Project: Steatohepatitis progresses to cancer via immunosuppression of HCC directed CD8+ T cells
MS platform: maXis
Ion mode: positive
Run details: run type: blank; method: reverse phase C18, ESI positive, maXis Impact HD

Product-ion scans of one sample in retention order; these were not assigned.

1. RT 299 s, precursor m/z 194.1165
>30%: 80.947	119.096	132.003	132.017	135.042	164.988	170.970	192.126. 5-30%: 132.964	134.058	135.117	149.007	164.943	170.946	176.029	176.970.

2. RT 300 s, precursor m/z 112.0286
>30%: 93.022	112.029. 5-30%: 75.015	83.999	88.024	90.947	91.030	92.946	98.008	99.014	100.023	101.009	103.021	106.023	107.015	109.019. <5%: 100.992.

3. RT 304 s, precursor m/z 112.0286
>30%: 112.029. 5-30%: 84.016	88.024	93.022	97.023	99.021	100.016	100.037	101.008	103.024	106.015	107.011	109.014. <5%: 75.043	97.008	98.007.

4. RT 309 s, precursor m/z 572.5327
>30%: 526.509. 5-30%: 131.002	174.062	212.124	219.138	235.108	266.993	276.873	310.183	334.172	390.844	418.952	434.399	485.802	490.813	501.129	510.222	519.331	523.421	526.429	527.506	547.512.

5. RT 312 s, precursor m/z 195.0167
>30%: 135.043	137.104	148.017	155.976	175.991. 5-30%: 109.930	131.004	134.988	136.051	149.011	150.978	164.981	171.955	173.981	176.974	177.109	177.162	185.020	193.033.

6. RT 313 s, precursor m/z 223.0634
>30%: 149.130	223.064. 5-30%: 93.073	105.033	131.002	137.009	149.016	158.015	159.960	163.985	181.954	182.943	189.005	191.000	199.014	204.996	207.028	209.010	210.003	211.152	214.976	219.961.

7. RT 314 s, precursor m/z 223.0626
>30%: 223.063. 5-30%: 81.035	158.906	159.969	163.043	167.022	178.124	180.846	181.963	182.966	199.995	200.955	201.974	207.037	207.177	209.012	213.004. <5%: 114.926	123.114	125.066	192.005	210.000.

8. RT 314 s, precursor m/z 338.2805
>30%: 338.278. 5-30%: 97.062	142.085	148.169	186.953	226.155	228.200	254.096	262.133	263.002	271.830	297.804	315.087. <5%: 95.090	99.074	134.010	151.004	151.085	171.136	244.995	290.112	333.371.

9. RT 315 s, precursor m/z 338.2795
>30%: 338.280. 5-30%: 142.088	166.134	226.157	263.006. <5%: 83.088	124.095	152.119	162.999	167.026	187.031	191.017	227.154	231.037	263.037	272.986	293.038	298.936	309.078	311.183	319.038	336.230.

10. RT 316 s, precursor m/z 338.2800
>30%: 338.280. 5-30%: 226.155. <5%: 137.113	140.070	153.120	166.132	205.056	208.106	208.140	226.810	228.199	239.994	240.990	245.028	246.997	261.980	263.142	264.998	272.998	274.968	293.114	319.195.

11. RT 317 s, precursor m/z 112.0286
>30%: 112.028. 5-30%: 75.011	84.013	93.026	98.020	98.999	99.022	102.027	106.012	106.032.

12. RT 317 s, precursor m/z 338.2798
>30%: 338.281. 5-30%: 226.155. <5%: 86.964	135.116	142.084	143.086	154.136	188.981	194.943	199.000	204.932	233.041	244.998	255.970	276.122	291.108	298.119	305.118	311.187	318.126	329.047	336.190.
